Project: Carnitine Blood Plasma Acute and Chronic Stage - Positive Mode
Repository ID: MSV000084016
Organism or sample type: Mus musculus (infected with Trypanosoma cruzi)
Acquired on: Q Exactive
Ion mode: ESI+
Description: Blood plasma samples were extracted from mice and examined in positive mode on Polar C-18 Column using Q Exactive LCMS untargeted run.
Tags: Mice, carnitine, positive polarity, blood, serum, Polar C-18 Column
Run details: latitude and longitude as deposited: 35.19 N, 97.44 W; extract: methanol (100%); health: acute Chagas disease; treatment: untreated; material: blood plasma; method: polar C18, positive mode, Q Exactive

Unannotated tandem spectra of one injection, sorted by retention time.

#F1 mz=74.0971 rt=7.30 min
<56.0502, 20>, <57.0343, 7>, <57.0707, 2>, <74.0970, 100>

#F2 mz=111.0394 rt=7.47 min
<57.9356, 2>, <78.9993, 5>, <88.0047, 100>, <97.0100, 59>, <100.0112, 5>, <106.0150, 3>

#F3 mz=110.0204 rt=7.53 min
<69.0453, 4>, <72.9377, 4>, <74.9981, 3>, <77.9992, 13>, <82.0655, 3>, <87.0045, 100>, <90.9480, 2>, <96.0097, 12>, <98.0139, 8>, <99.0137, 3>, <110.0202, 10>

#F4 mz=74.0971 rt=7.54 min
<56.0502, 17>, <57.0342, 7>, <57.0706, 1>, <70.2397, 1>, <74.0970, 100>

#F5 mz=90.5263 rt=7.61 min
<51.9318, 5>, <72.0813, 100>, <84.0640, 5>

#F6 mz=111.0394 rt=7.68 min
<78.9993, 4>, <88.0047, 100>, <97.0099, 59>, <100.0112, 4>, <106.0152, 4>

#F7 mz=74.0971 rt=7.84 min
<56.0502, 18>, <57.0342, 7>, <57.0706, 1>, <74.0970, 100>

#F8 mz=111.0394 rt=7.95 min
<78.9993, 4>, <88.0047, 100>, <97.0099, 53>, <100.0111, 6>

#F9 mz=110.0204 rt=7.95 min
<69.0453, 6>, <72.9377, 4>, <77.9992, 14>, <87.0045, 100>, <90.9481, 2>, <96.0097, 10>, <98.0142, 6>, <99.0139, 4>, <110.0203, 11>

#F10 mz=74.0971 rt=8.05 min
<56.0502, 19>, <57.0342, 8>, <57.0706, 1>, <74.0970, 100>

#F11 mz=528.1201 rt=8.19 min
<131.0000, 12>, <132.9958, 11>, <140.9846, 12>, <142.9803, 5>, <143.0001, 11>, <144.9955, 11>, <151.0052, 5>, <153.0210, 5>, <155.0007, 4>, <156.9953, 6>, <157.0159, 12>, <159.0109, 6>, <167.0366, 4>, <168.9955, 5>, <169.0160, 5>, <169.0319, 4>, <170.9946, 6>, <172.9908, 5>, <174.9900, 19>, <176.9853, 16>, <182.9951, 4>, <185.0105, 13>, <187.0062, 10>, <189.0054, 26>, <191.0009, 31>, <205.0168, 5>, <212.0214, 5>, <214.0173, 9>, <225.0415, 5>, <227.0374, 4>, <241.0519, 4>, <335.1510, 4>, <337.1673, 96>, <339.1625, 100>, <339.2027, 4>, <487.2283, 11>

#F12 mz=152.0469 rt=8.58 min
<78.9992, 7>, <88.0047, 89>, <97.0099, 42>, <100.0148, 6>, <110.0714, 3>, <111.0205, 100>, <115.9643, 33>, <116.9723, 5>, <120.0256, 5>, <124.0871, 2>, <133.9748, 13>, <138.9800, 8>, <139.9881, 2>

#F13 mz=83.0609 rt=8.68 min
<56.0502, 35>, <70.0886, 6>, <70.0919, 31>, <83.0609, 100>

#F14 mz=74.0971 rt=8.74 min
<56.0503, 12>, <57.0343, 4>, <57.0456, 1>, <57.0706, 1>, <74.0970, 100>

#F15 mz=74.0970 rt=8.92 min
<56.0502, 11>, <57.0343, 3>, <57.0706, 1>, <70.1019, 1>, <74.0970, 100>

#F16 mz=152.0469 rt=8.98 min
<69.9940, 2>, <78.9993, 8>, <88.0047, 82>, <97.0099, 34>, <100.0147, 7>, <110.0715, 5>, <111.0205, 100>, <115.9643, 27>, <116.9724, 5>, <120.0257, 4>, <133.9747, 13>, <138.9801, 9>, <139.9882, 2>

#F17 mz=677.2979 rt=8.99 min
<86.0969, 25>, <87.1003, 3>, <93.0275, 2>, <125.0001, 22>, <181.0254, 5>, <184.0733, 82>, <185.0767, 21>, <185.2231, 2>, <186.0772, 11>, <227.0965, 2>, <364.0704, 3>, <409.1748, 73>, <471.1289, 4>, <533.4686, 4>, <556.3615, 3>, <595.3594, 3>, <621.2341, 11>, <677.2958, 100>

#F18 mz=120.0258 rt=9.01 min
<58.0661, 8>, <92.0499, 33>, <102.0917, 100>, <103.0547, 13>

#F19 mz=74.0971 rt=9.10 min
<56.0502, 11>, <57.0342, 2>, <57.0454, 1>, <57.0707, 1>, <70.1017, 1>, <74.0970, 100>

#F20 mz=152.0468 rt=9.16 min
<69.9939, 2>, <78.9993, 6>, <88.0047, 82>, <97.0099, 37>, <100.0145, 7>, <110.0716, 4>, <111.0204, 100>, <115.9642, 29>, <116.9724, 5>, <120.0256, 4>, <124.0871, 3>, <133.9746, 12>, <138.9801, 8>, <139.9879, 3>

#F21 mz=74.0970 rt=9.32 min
<56.0502, 12>, <57.0342, 2>, <57.0705, 1>, <74.0970, 100>

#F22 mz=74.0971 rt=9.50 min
<56.0502, 12>, <57.0342, 2>, <57.0455, 1>, <57.0706, 1>, <74.0970, 100>

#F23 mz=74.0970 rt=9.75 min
<56.0502, 14>, <57.0343, 1>, <57.0454, 1>, <57.0705, 1>, <58.0658, 1>, <59.0736, 1>, <74.0970, 100>

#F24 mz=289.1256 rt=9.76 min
<83.9749, 2>, <124.0871, 13>, <166.0972, 13>, <214.8762, 2>, <289.1255, 100>

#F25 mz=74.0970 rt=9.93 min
<56.0502, 17>, <57.0342, 2>, <57.0706, 1>, <74.0970, 100>

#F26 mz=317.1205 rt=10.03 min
<71.0907, 2>, <80.9483, 17>, <317.1205, 100>

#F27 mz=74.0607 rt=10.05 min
<56.0502, 24>, <57.0342, 2>, <57.0454, 1>, <57.0706, 1>, <58.0659, 1>, <59.0736, 1>, <74.0606, 100>

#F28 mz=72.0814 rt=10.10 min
<53.0394, 1>, <54.0346, 1>, <55.0186, 3>, <55.0550, 22>, <56.0502, 1>, <57.0580, 9>, <70.0658, 1>, <72.0814, 100>

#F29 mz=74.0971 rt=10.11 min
<56.0502, 17>, <57.0343, 2>, <57.0706, 1>, <74.0970, 100>

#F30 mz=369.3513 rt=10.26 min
<55.0549, 10>, <57.0706, 11>, <67.0548, 16>, <69.0705, 16>, <71.0861, 9>, <79.0547, 9>, <81.0704, 42>, <83.0859, 16>, <85.1014, 3>, <91.0546, 10>, <93.0703, 20>, <95.0859, 42>, <97.1014, 11>, <105.0701, 22>, <107.0859, 16>, <109.1014, 35>, <111.1169, 7>, <119.0857, 15>, <121.1011, 10>, <123.1167, 14>, <133.1011, 20>, <135.1169, 31>, <145.1012, 3>, <147.1168, 45>, <149.1323, 17>, <159.1166, 5>, <161.1323, 36>, <175.1481, 15>, <189.1635, 6>, <203.1792, 7>, <215.1788, 5>, <243.2104, 9>, <259.2412, 7>, <273.2585, 3>, <287.2731, 3>, <369.3502, 100>
